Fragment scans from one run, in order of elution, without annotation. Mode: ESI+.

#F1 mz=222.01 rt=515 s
97.0459; 5.46
98.9762; 62.89
116.9867; 75.88
127.0260; 5.31
134.9970; 53.71
140.0023; 46.31
149.0229; 6.71
158.0128; 100.00
176.9255; 5.35

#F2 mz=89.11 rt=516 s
55.0553; 3.18
70.0662; 21.23
72.0454; 12.56
72.0818; 100.00
73.0658; 4.50
73.0850; 3.90

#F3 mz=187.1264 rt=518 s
57.0708; 2.98
83.0865; 14.15
88.0225; 97.80
104.9930; 42.19
105.0487; 3.16
130.9390; 4.57
142.0688; 3.82
143.0085; 7.44
187.1269; 100.00

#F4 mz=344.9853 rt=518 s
69.9322; 4.12
104.9931; 77.54
146.9951; 3.18
153.0658; 3.02
193.9475; 4.12
212.8088; 4.00
212.8294; 4.22
262.9829; 100.00
344.9861; 12.54

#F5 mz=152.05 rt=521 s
58.0663; 15.06
59.0740; 20.00
89.0607; 2.13
100.9968; 2.05
134.0604; 7.46
135.0127; 2.00
152.0479; 100.00

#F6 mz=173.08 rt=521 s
68.0016; 2.88
70.0661; 2.72
82.0837; 2.66
85.9405; 2.91
89.0718; 4.07
90.0750; 4.10
94.9999; 2.79
128.0714; 5.59
128.1078; 6.96
156.0662; 4.31
173.0793; 100.00

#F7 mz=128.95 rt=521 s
62.9828; 100.00
70.0663; 29.29
82.0660; 34.19

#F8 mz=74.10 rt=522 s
53.9606; 0.76
56.0506; 1.57
74.0975; 100.00

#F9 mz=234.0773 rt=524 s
112.0740; 31.79
144.9935; 100.00
234.0775; 78.03

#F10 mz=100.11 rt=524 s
55.0554; 40.86
56.9659; 28.59
59.0615; 87.31
71.9529; 21.60
72.0818; 3.82
83.0865; 100.00
100.1129; 31.02

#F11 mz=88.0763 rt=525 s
70.0662; 31.05
72.0454; 4.87
72.0818; 34.67
88.0766; 100.00

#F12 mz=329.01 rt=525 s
80.9068; 3.23
84.8944; 3.36
98.9850; 100.00
104.9931; 29.76
172.0859; 4.03
174.9931; 28.96
176.9892; 14.32
192.9720; 3.34
247.0045; 25.37
251.0012; 5.44
252.9979; 14.05

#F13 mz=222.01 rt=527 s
62.9830; 6.16
67.0475; 5.56
67.0511; 5.35
98.9762; 91.80
116.9868; 62.84
134.9972; 63.43
140.0023; 73.93
158.0130; 100.00
180.9794; 10.75

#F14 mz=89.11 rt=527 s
70.0662; 18.13
72.0455; 13.40
72.0818; 100.00

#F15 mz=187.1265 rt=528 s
83.0865; 14.67
88.0225; 100.00
104.9931; 51.32
187.1266; 86.47

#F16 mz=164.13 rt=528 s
62.9830; 6.12
88.1068; 24.85
101.0092; 5.32
102.0921; 3.52
105.0343; 3.12
119.0196; 31.32
120.1026; 6.46
124.0249; 9.16
137.0297; 10.05
142.0355; 96.88
148.1275; 22.13
160.0463; 18.95
164.1289; 100.00

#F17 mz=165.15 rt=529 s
62.9828; 5.37
88.1068; 47.83
101.0091; 6.20
119.0196; 38.67
120.0209; 4.03
120.1026; 5.06
124.0249; 8.33
137.0300; 10.72
142.0355; 100.00
143.0367; 16.36
148.1275; 38.38
160.0460; 16.32
165.1537; 6.57

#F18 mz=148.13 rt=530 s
65.0396; 10.42
88.1068; 100.00
93.0343; 4.24
102.0922; 7.07
121.0290; 57.42
148.1275; 77.73

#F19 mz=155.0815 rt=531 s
95.0612; 63.43
131.9622; 4.32
137.0715; 100.00
138.0751; 4.04
149.9725; 5.17
155.0820; 63.87

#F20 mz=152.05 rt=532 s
58.0663; 12.98
59.0741; 18.10
69.9251; 1.62
89.0607; 2.33
134.0605; 3.38
135.0555; 2.68
152.0477; 100.00

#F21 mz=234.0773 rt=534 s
112.0740; 31.37
144.9935; 100.00
193.1336; 3.78
234.0780; 92.14

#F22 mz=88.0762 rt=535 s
70.0662; 27.64
72.0455; 3.57
72.0818; 29.81
88.0766; 100.00

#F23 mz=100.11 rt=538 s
55.0554; 41.49
56.9660; 42.13
59.0615; 100.00
60.0453; 3.99
71.9528; 24.24
72.0820; 6.08
83.0865; 93.01
100.1133; 32.68

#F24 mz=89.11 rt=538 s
70.0662; 16.31
72.0455; 10.64
72.0818; 100.00

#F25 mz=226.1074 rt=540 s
60.0455; 100.00
90.0558; 16.24
107.0501; 3.84
209.1294; 4.70
226.1087; 19.38

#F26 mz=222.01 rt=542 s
56.9027; 3.68
62.9828; 8.13
98.9762; 67.04
116.9866; 85.21
134.9971; 47.14
140.0023; 39.87
158.0131; 100.00
162.8915; 4.50
166.9569; 4.54
176.0251; 5.55
180.9783; 7.50
180.9922; 11.09
198.9892; 8.23

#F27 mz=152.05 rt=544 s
58.0663; 12.34
59.0742; 17.76
89.0605; 2.62
109.1024; 1.63
134.0608; 3.48
152.0480; 100.00

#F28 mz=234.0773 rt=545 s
112.0741; 31.13
144.9936; 100.00
234.0777; 85.99

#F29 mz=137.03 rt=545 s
55.0190; 81.79
65.0067; 46.24
73.0295; 100.00
74.0328; 3.09
119.0168; 52.83
120.0451; 8.70

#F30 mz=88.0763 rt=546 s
70.0662; 32.37
72.0454; 4.52
72.0818; 34.06
88.0766; 100.00

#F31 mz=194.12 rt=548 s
58.0663; 4.47
89.0607; 11.60
89.0659; 2.25
113.9014; 2.26
133.0861; 2.71
135.0447; 22.56
149.0605; 5.44
194.1185; 100.00

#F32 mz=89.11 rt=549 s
70.0662; 15.45
72.0455; 9.33
72.0818; 100.00

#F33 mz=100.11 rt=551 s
55.0553; 44.69
56.0506; 4.39
56.9659; 39.75
58.0297; 3.39
59.0615; 100.00
60.0453; 3.65
71.0615; 3.39
71.9528; 23.84
83.0864; 91.08
84.0896; 3.31
100.1128; 30.18

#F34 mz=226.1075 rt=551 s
60.0455; 100.00
90.0558; 21.12
226.1086; 28.71

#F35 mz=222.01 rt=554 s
62.9828; 7.59
98.9761; 61.72
103.9146; 3.55
116.9867; 70.07
134.9971; 66.70
140.0025; 54.59
158.0130; 100.00
176.0235; 16.97
180.9780; 7.45
198.9897; 14.26

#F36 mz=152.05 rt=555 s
58.0662; 15.05
59.0740; 20.43
100.1168; 1.49
111.9071; 1.58
115.8860; 2.18
122.0334; 2.20
134.0601; 2.90
139.0003; 1.68
152.0478; 100.00

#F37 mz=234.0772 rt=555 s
112.0739; 34.16
144.9935; 100.00
234.0776; 91.94

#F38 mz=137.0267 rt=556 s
51.9852; 6.87
55.0190; 81.54
65.0065; 29.11
65.9115; 5.15
73.0294; 100.00
119.0168; 31.44
120.0449; 49.49
137.0254; 26.21

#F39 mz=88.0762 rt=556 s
70.0662; 28.69
72.0454; 5.23
72.0818; 35.40
88.0766; 100.00

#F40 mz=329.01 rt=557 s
98.9849; 100.00
104.9930; 7.56
127.1628; 3.61
135.9523; 3.00
166.0728; 18.27
174.9929; 21.29
176.9904; 15.06
232.9987; 3.38
247.0050; 7.75
252.9978; 5.13

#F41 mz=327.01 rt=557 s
69.9162; 3.45
78.0135; 3.70
98.9849; 100.00
103.0347; 4.61
165.1801; 4.36
166.0733; 22.52
174.9926; 58.98
175.1103; 4.24
251.0012; 28.10
280.9861; 4.50

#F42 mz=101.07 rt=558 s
55.0553; 13.54
56.0507; 3.34
59.0615; 100.00
74.0610; 4.95
74.0975; 9.05
83.0864; 28.12
101.0718; 27.05

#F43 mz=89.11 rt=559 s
70.0662; 18.49
72.0454; 10.56
72.0818; 100.00

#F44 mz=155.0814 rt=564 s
95.0612; 46.17
137.0715; 100.00
155.0820; 47.58

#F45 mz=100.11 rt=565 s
55.0554; 39.39
56.9660; 21.18
59.0615; 100.00
60.0454; 3.53
71.9529; 14.13
83.0864; 87.23
100.1130; 29.68

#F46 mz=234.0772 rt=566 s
112.0740; 30.10
144.9935; 100.00
234.0779; 90.38

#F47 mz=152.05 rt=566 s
50.0722; 1.64
58.0661; 16.03
59.0740; 19.75
89.0606; 2.66
134.0610; 8.56
152.0479; 100.00

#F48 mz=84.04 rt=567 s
53.0033; 8.30
55.0553; 8.33
56.0506; 100.00

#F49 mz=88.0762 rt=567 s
70.0661; 29.66
72.0454; 5.24
72.0818; 33.94
88.0766; 100.00

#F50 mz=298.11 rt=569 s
130.9387; 7.75
136.0623; 100.00
167.0546; 10.82
187.0020; 12.32
210.0596; 3.33
239.0866; 12.39

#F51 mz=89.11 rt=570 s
70.0662; 15.11
72.0454; 10.75
72.0818; 100.00

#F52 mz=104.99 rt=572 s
58.0662; 4.46
70.0662; 69.24
88.0766; 100.00

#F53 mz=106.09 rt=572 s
70.0662; 68.41
88.0766; 100.00
106.0870; 74.27

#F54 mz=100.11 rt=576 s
55.0553; 33.92
56.9659; 21.85
58.0297; 3.07
59.0615; 100.00
71.9529; 11.42
83.0865; 61.66
100.1132; 20.20

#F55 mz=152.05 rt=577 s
58.0663; 13.90
59.0740; 16.46
80.9771; 1.75
89.0607; 2.31
93.0597; 1.99
134.0607; 3.35
152.0479; 100.00

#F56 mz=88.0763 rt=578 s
70.0662; 34.01
72.0455; 4.42
72.0818; 29.08
88.0766; 100.00

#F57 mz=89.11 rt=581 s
70.0662; 20.34
72.0454; 10.94
72.0818; 100.00

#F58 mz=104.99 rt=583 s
60.0455; 11.41
70.0662; 71.09
88.0766; 100.00

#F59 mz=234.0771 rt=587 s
112.0741; 26.29
144.9936; 100.00
234.0779; 86.52

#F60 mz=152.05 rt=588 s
50.0399; 1.32
58.0663; 14.55
59.0740; 20.87
93.0714; 1.55
107.0865; 1.83
135.0446; 9.12
152.0477; 100.00

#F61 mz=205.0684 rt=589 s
57.0710; 12.96
116.0537; 11.92
142.0356; 21.13
149.0239; 100.00
160.0459; 4.34
205.0694; 46.14

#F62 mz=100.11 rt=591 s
55.0555; 23.61
56.9659; 22.18
59.0615; 100.00
60.0454; 3.58
71.9530; 13.10
83.0865; 63.97
100.1128; 21.26

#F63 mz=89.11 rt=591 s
70.0662; 17.91
72.0454; 11.06
72.0818; 100.00

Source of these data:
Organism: Solirubrobacter_sp
Acquired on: Q Exactive
Preparation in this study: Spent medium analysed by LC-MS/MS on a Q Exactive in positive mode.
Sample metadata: strain: URHD0082; method: Q Exactive, positive mode, LC-MS/MS; treatment: bacterial isolate incubation in plant exudates; material: spent medium
Title: Avena isolates exudates uptake
Tags: Avena, isolates, exudates, uptake
